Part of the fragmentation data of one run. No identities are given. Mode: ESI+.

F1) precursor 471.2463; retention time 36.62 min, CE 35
   Ion m/z  rel. int.
=====================
  177.0669        121
  217.9358        459
  219.0324        230
  229.0205         81
  243.1490         71
  385.1750         68
  425.3566         52
  430.2018        461
  431.1366       1000
  447.2364        132
  448.4133        247

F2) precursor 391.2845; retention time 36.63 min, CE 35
   Ion m/z  rel. int.
=====================
  149.0711       1000
  167.0407        213
  260.2335         86
  278.9261        282
  341.1904        111
  342.2544         62

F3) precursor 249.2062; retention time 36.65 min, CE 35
   Ion m/z  rel. int.
=====================
  115.0866        239
  117.1024        116
  173.1373       1000
  175.1528         45
  231.0441         50

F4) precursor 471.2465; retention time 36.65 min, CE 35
   Ion m/z  rel. int.
=====================
  177.0350        114
  217.9930        583
  384.0825         57
  429.9737       1000
  447.4346        267

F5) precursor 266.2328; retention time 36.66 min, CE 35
   Ion m/z  rel. int.
=====================
  248.9694       1000

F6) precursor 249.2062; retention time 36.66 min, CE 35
   Ion m/z  rel. int.
=====================
  114.9792        241
  116.0266        209
  117.0627        104
  172.9882        385
  174.1275       1000
  209.0859         91
  232.0563        116

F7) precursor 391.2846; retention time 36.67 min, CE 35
   Ion m/z  rel. int.
=====================
  149.0260       1000
  167.0043        266
  259.9604         71
  278.9637        281
  341.3006        131
  342.3611         52
  373.4002         41

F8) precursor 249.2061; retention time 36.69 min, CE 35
   Ion m/z  rel. int.
=====================
  114.9784        281
  117.0258        100
  173.0182       1000

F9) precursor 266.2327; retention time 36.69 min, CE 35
   Ion m/z  rel. int.
=====================
  249.0435       1000

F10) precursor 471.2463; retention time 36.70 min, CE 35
   Ion m/z  rel. int.
=====================
  177.0072         90
  217.9236        616
  384.1207         52
  429.9644       1000
  447.4779        276

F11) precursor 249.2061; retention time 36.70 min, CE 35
   Ion m/z  rel. int.
=====================
  115.0424        202
  116.0726        286
  117.1526         67
  118.1284         66
  174.1277       1000
  176.1182         45
  209.0393         80
  232.0992        113

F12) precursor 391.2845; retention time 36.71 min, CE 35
   Ion m/z  rel. int.
=====================
  149.0280       1000
  167.0735        266
  260.7883         54
  278.9434        277
  341.3022        112
  342.2989         58

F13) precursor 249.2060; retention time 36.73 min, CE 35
   Ion m/z  rel. int.
=====================
  115.0324        238
  117.1026         90
  173.0143       1000
  231.0238         47

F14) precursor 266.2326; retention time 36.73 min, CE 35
   Ion m/z  rel. int.
=====================
  249.0344       1000

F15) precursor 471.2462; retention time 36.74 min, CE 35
   Ion m/z  rel. int.
=====================
  176.9388        109
  217.9937        646
  384.1660         58
  429.3783        105
  430.0023       1000
  446.7167         70

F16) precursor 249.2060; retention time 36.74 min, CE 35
   Ion m/z  rel. int.
=====================
  115.0674        207
  116.0501        218
  117.1531         86
  118.1215         57
  173.0729        481
  174.0402       1000
  174.9856         48
  208.9990         60
  231.9238         63

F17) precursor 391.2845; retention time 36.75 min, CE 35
   Ion m/z  rel. int.
=====================
  149.1082       1000
  167.0539        236
  278.8426        301
  341.1615         66
  342.2462         71

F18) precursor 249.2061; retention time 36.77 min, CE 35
   Ion m/z  rel. int.
=====================
  101.0677         44
  115.0817        260
  117.1088         93
  173.0195       1000

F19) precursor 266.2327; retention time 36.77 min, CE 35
   Ion m/z  rel. int.
=====================
  248.2776        104
  249.0616       1000

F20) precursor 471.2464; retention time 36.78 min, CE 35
   Ion m/z  rel. int.
=====================
  177.0701        108
  217.9817        563
  384.1154         54
  429.9463       1000
  446.5193         58
  447.5241        176

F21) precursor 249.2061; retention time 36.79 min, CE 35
   Ion m/z  rel. int.
=====================
  115.1007        289
  116.0556        237
  173.0373        395
  174.1357       1000
  175.8477         61
  204.1973         55
  208.9448         55
  232.0473        124

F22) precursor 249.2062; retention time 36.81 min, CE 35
   Ion m/z  rel. int.
=====================
  101.0115         48
  114.9658        321
  117.0569         77
  172.9988       1000
  230.9537         51

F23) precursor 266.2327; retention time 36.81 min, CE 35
   Ion m/z  rel. int.
=====================
  249.0035       1000

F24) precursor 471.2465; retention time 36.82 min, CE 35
   Ion m/z  rel. int.
=====================
  177.0889         93
  217.9448        611
  384.2404         47
  429.9723       1000
  447.3192        235

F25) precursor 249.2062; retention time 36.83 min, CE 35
   Ion m/z  rel. int.
=====================
  102.1020         54
  114.8444        241
  116.0418        288
  117.0916         63
  118.1332         94
  174.1324       1000
  176.0510         45
  208.9323         80
  232.0203        172

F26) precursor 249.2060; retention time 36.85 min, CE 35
   Ion m/z  rel. int.
=====================
  101.1353         59
  115.0827        324
  117.0992         99
  173.0695       1000
  175.0479         50
  231.1012         60

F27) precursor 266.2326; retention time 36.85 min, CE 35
   Ion m/z  rel. int.
=====================
  248.9818       1000

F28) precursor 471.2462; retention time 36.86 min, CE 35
   Ion m/z  rel. int.
=====================
  176.9487         97
  217.9895        618
  384.2300         61
  429.9506       1000
  446.2247         45
  447.2628        139
  448.0085         68

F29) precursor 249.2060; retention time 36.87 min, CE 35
   Ion m/z  rel. int.
=====================
  101.1382         84
  114.9932        274
  116.0463        237
  116.9705         62
  173.1438        466
  174.0987       1000
  175.8226         42
  209.0841         99
  231.9267        113

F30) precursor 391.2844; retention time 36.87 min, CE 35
   Ion m/z  rel. int.
=====================
  149.0656       1000
  167.0275        275
  278.9032        294
  341.2361        103
  342.1761        100

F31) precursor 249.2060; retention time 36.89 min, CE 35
   Ion m/z  rel. int.
=====================
  115.0626        384
  117.0223        122
  173.1192       1000
  175.0771         67
  231.0622         67

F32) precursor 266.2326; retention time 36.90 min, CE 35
   Ion m/z  rel. int.
=====================
  249.1785       1000

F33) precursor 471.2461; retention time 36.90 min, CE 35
   Ion m/z  rel. int.
=====================
  177.0779         95
  217.8929        547
  384.2151         63
  429.9645       1000
  446.1240         47
  447.4841        214

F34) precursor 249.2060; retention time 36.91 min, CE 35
   Ion m/z  rel. int.
=====================
  102.1225         44
  114.9343        198
  115.9522        358
  118.0600         59
  174.1864       1000
  175.9262         42
  209.0713         75
  231.9000        162

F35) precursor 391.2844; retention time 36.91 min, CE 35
   Ion m/z  rel. int.
=====================
  149.0553       1000
  167.1095        257
  279.0422        278
  341.2364         62
  342.2742         77

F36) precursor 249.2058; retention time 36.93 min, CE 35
   Ion m/z  rel. int.
=====================
  114.9835        330
  117.0121        100
  172.9611       1000
  230.9836         41

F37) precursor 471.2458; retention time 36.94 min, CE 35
   Ion m/z  rel. int.
=====================
  176.9967        106
  217.9545        626
  384.1539         48
  429.9430       1000
  446.9906        132
  447.7891        113

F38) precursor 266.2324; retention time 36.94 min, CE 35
   Ion m/z  rel. int.
=====================
  249.0609       1000
  251.0977         41

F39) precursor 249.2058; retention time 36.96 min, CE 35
   Ion m/z  rel. int.
=====================
  101.0294         47
  114.0462         50
  115.0296        270
  116.1135        208
  117.0098         66
  174.1069       1000
  175.9975         52
  208.9256        119
  232.1328        117
  237.8742         56

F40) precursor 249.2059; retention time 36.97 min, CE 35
   Ion m/z  rel. int.
=====================
  115.1275        331
  117.1168        122
  173.1467       1000
  174.9620         75
  231.0196         62

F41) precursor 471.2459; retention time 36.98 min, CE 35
   Ion m/z  rel. int.
=====================
  176.9601        122
  217.9938        726
  384.0691         62
  429.4157        149
  430.0370       1000
  446.2680         53
  447.3062        159
  447.9814         79

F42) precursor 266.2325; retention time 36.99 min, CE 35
   Ion m/z  rel. int.
=====================
  248.9881       1000
  251.1090         50

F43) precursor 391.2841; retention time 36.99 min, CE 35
   Ion m/z  rel. int.
=====================
  149.0657       1000
  166.9620        255
  279.0714        221
  341.3024        113
  342.2697         60

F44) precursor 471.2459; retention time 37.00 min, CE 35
   Ion m/z  rel. int.
=====================
  177.0103        111
  217.9710        596
  218.9901        219
  228.9268        142
  243.1172         76
  425.1736         71
  429.3393         72
  429.9917        556
  430.9711       1000
  447.1595        190
  448.1372        224
  448.8598        118
  453.2931         45

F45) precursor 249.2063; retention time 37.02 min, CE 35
   Ion m/z  rel. int.
=====================
  115.0918        248
  117.0179         98
  172.9893       1000
  175.0627         48
  231.0038         54

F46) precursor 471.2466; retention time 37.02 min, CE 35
   Ion m/z  rel. int.
=====================
  177.0637        113
  217.9391        594
  384.1337         55
  429.9931       1000
  446.5121         50
  447.4823        205

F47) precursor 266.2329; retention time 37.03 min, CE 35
   Ion m/z  rel. int.
=====================
  225.0421         54
  249.2294       1000
  251.0829         86

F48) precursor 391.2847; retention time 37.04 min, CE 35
   Ion m/z  rel. int.
=====================
  149.0694       1000
  167.0697        252
  259.9878         47
  260.8252         55
  278.8923        345
  341.1930        101
  342.2227         57

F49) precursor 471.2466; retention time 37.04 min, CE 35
   Ion m/z  rel. int.
=====================
  176.9831         73
  178.0343         45
  217.9694        432
  219.0191        276
  229.1029         70
  243.0871         54
  385.1567         68
  425.3729         41
  430.2290        343
  431.0610       1000
  446.6526         45
  447.7500        142
  448.7039        243

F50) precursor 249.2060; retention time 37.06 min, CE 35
   Ion m/z  rel. int.
=====================
  101.0760         52
  115.0597        268
  117.0984        107
  172.9803       1000
  175.0509         42
  231.0985         64

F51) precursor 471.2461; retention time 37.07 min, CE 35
   Ion m/z  rel. int.
=====================
  177.0112        130
  217.9575        671
  384.0883         70
  429.3629        142
  430.0268       1000
  445.7444         46
  447.3411        287

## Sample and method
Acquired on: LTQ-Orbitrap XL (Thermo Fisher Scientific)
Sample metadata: a blank or control run
Project: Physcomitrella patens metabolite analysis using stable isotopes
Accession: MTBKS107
